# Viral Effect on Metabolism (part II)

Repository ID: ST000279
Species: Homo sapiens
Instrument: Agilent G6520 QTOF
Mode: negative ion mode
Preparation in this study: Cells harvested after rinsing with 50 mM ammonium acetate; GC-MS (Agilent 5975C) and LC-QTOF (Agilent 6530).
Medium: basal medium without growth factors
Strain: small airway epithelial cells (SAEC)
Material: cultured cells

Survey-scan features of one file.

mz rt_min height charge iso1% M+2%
225.071 22.71 1.2e3 - - -
456.831 22.71 1.2e3 - - -
564.340 22.71 1.1e3 - - -
196.905 22.73 2.0e3 - - -
291.214 22.73 1.2e3 - - -
286.096 22.76 1.2e3 - - -
365.109 22.80 1.6e3 - - -
334.143 22.80 1.2e3 - - -
460.305 22.81 1.3e3 - - -
450.316 22.83 1.7e3 - - -
286.100 22.85 1.2e3 - - -
304.172 22.86 1.5e3 - - -
287.045 22.86 1.4e3 - - -
191.022 22.86 1.2e3 - - -
365.234 22.88 1.5e3 - - -
256.960 22.88 1.4e3 - - -
347.210 22.88 1.2e3 - - -
273.024 22.88 1.2e3 - - -
307.011 22.90 1.6e3 - - -
235.181 22.90 1.2e3 - - -
450.312 22.95 2.1e3 - - -
196.907 22.95 2.1e3 - - -
195.036 22.95 2.0e3 - - -
518.848 22.96 1.4e3 - - -
114.927 22.96 1.3e3 - - -
404.983 22.98 1.1e3 - - -
318.888 23.05 1.6e3 - - -
487.287 23.05 1.2e3 - - -
450.316 23.08 2.1e3 - - -
270.935 23.08 1.5e3 - - -
261.128 23.08 1.3e3 - - -
489.282 23.11 1.2e3 - - -
450.309 23.15 1.6e3 - - -
286.103 23.15 1.5e3 - - -
380.905 23.16 1.3e3 - - -
287.047 23.20 1.3e3 - - -
180.996 23.21 1.4e3 - - -
274.054 23.21 1.1e3 - - -
270.882 23.23 2.1e3 - - -
450.314 23.23 1.7e3 - - -
371.001 23.23 1.3e3 - - -
225.079 23.25 1.2e3 - - -
489.286 23.26 1.2e3 - - -
210.971 23.26 1.2e3 - - -
255.021 23.30 2.0e3 - - -
253.216 23.30 1.2e3 - - -
270.931 23.31 1.5e3 - - -
288.910 23.33 1.7e3 - - -
297.029 23.33 1.6e3 - - -
583.345 23.33 1.3e3 - - -
313.988 23.35 1.2e3 - - -
198.956 23.36 1.3e3 - - -
409.280 23.36 1.1e3 - - -
364.890 23.40 1.2e3 - - -
291.102 23.41 1.5e3 - - -
271.079 23.43 2.5e3 - - -
418.253 23.43 1.6e3 - - -
270.935 23.43 1.5e3 - - -
225.075 23.43 1.4e3 - - -
248.972 23.43 1.4e3 - - -
196.905 23.45 1.8e3 - - -
211.065 23.45 1.3e3 - - -
571.239 23.45 1.2e3 - - -
391.246 23.46 1.6e3 - - -
450.310 23.46 1.6e3 - - -
121.130 23.46 1.4e3 - - -
434.971 23.48 1.9e3 - - -
473.279 23.48 1.9e3 - - -
198.954 23.50 1.2e3 - - -
297.203 23.51 1.1e3 - - -
275.105 23.53 1.7e3 - - -
347.212 23.55 1.2e3 - - -
259.921 23.56 2.2e3 - - -
307.013 23.56 1.4e3 - - -
448.987 23.56 1.3e3 - - -
253.217 23.56 1.2e3 - - -
176.979 23.56 1.2e3 - - -
263.038 23.58 2.0e3 - - -
134.973 23.61 1.6e3 - - -
583.348 23.61 1.2e3 - - -
318.147 23.63 1.5e3 - - -
171.139 23.65 1.8e3 - - -
881.025 23.65 1.6e3 - - -
176.932 23.66 2.2e3 - - -
339.033 23.68 1.8e3 1 34 -
450.314 23.68 1.6e3 - - -
418.251 23.68 1.5e3 - - -
358.880 23.68 1.3e3 - - -
272.032 23.73 1.4e3 - - -
365.235 23.73 1.4e3 - - -
346.015 23.73 1.2e3 - - -
254.907 23.75 1.5e3 - - -
241.217 23.75 1.3e3 - - -
318.889 23.76 1.5e3 - - -
391.246 23.76 1.3e3 - - -
318.149 23.81 1.4e3 - - -
274.052 23.83 1.2e3 - - -
225.079 23.85 1.5e3 - - -
983.997 23.85 1.3e3 - - -
263.104 23.85 1.2e3 - - -
254.908 23.86 1.3e3 - - -
592.331 23.86 1.2e3 1 59 -
272.035 23.90 1.2e3 - - -
456.831 23.91 1.5e3 - - -
307.017 23.91 1.3e3 - - -
210.970 23.91 1.3e3 - - -
192.071 23.93 1.8e3 - - -
534.808 23.95 1.8e3 - - -
260.920 23.95 1.6e3 - - -
448.269 23.96 1.7e3 - - -
463.288 23.98 1.6e3 - - -
327.015 23.98 1.6e3 - - -
419.269 23.98 1.3e3 - - -
288.917 24.00 1.4e3 - - -
490.307 24.03 1.2e3 - - -
371.002 24.03 1.1e3 - - -
347.211 24.05 1.2e3 - - -
398.863 24.06 1.8e3 - - -
365.235 24.06 1.3e3 - - -
94.981 24.08 1.2e3 - - -
358.880 24.11 1.3e3 - - -
489.288 24.11 1.2e3 - - -
395.868 24.13 2.0e3 - - -
261.128 24.13 1.2e3 - - -
168.964 24.16 2.5e3 - - -
365.109 24.16 1.5e3 - - -
225.073 24.18 1.5e3 - - -
365.232 24.18 1.3e3 - - -
414.873 24.20 2.3e3 - - -
288.910 24.20 2.0e3 - - -
440.872 24.20 1.8e3 - - -
254.906 24.20 1.6e3 - - -
354.856 24.20 1.5e3 - - -
262.075 24.20 1.5e3 - - -
460.305 24.20 1.2e3 - - -
397.864 24.21 2.3e3 - - -
383.121 24.21 1.2e3 - - -
327.011 24.23 1.7e3 - - -
473.283 24.23 1.6e3 - - -
365.106 24.25 1.2e3 - - -
98.952 24.26 1.3e3 - - -
263.038 24.28 2.1e3 - - -
334.145 24.28 1.3e3 - - -
476.840 24.31 1.4e3 - - -
571.242 24.31 1.2e3 - - -
347.208 24.31 1.1e3 - - -
167.025 24.33 1.1e3 - - -
435.285 24.36 2.5e3 - - -
195.035 24.36 2.1e3 - - -
473.275 24.38 1.6e3 - - -
211.063 24.40 1.5e3 - - -
273.024 24.40 1.2e3 - - -
609.354 24.45 1.9e3 - - -
337.235 24.45 1.2e3 - - -
473.279 24.50 1.8e3 - - -
313.990 24.50 1.4e3 - - -
287.220 24.51 1.3e3 - - -
489.293 24.51 1.3e3 - - -
583.341 24.53 1.4e3 - - -
225.073 24.53 1.3e3 - - -
398.863 24.55 1.7e3 - - -
241.218 24.56 1.3e3 - - -
371.868 24.60 1.2e3 - - -
365.238 24.61 1.3e3 - - -
286.099 24.63 1.6e3 - - -
327.015 24.63 1.5e3 - - -
180.995 24.63 1.4e3 - - -
312.900 24.65 2.0e3 - - -
256.960 24.65 1.5e3 - - -
334.144 24.65 1.4e3 - - -
331.999 24.65 1.2e3 - - -
130.994 24.66 1.3e3 - - -
448.987 24.68 1.2e3 - - -
288.911 24.70 1.8e3 - - -
248.972 24.70 1.7e3 - - -
404.983 24.70 1.5e3 - - -
116.999 24.70 1.4e3 - - -
490.801 24.70 1.3e3 - - -
297.030 24.70 1.2e3 - - -
272.032 24.71 1.6e3 - - -
358.879 24.73 1.3e3 - - -
475.841 24.76 1.7e3 - - -
592.334 24.76 1.2e3 - - -
450.311 24.80 1.5e3 - - -
389.021 24.80 1.1e3 - - -
473.274 24.81 1.8e3 - - -
220.065 24.83 1.5e3 - - -
291.099 24.85 1.3e3 - - -
365.232 24.86 1.8e3 - - -
430.835 24.88 1.8e3 - - -
369.101 24.90 1.2e3 - - -
435.284 24.91 2.5e3 - - -
473.845 24.91 1.2e3 - - -
286.101 24.93 1.6e3 - - -
260.920 24.96 1.6e3 - - -
255.022 24.96 1.6e3 - - -
353.858 24.96 1.3e3 - - -
288.915 24.98 1.6e3 - - -
270.933 24.98 1.3e3 - - -
463.286 25.00 1.5e3 - - -
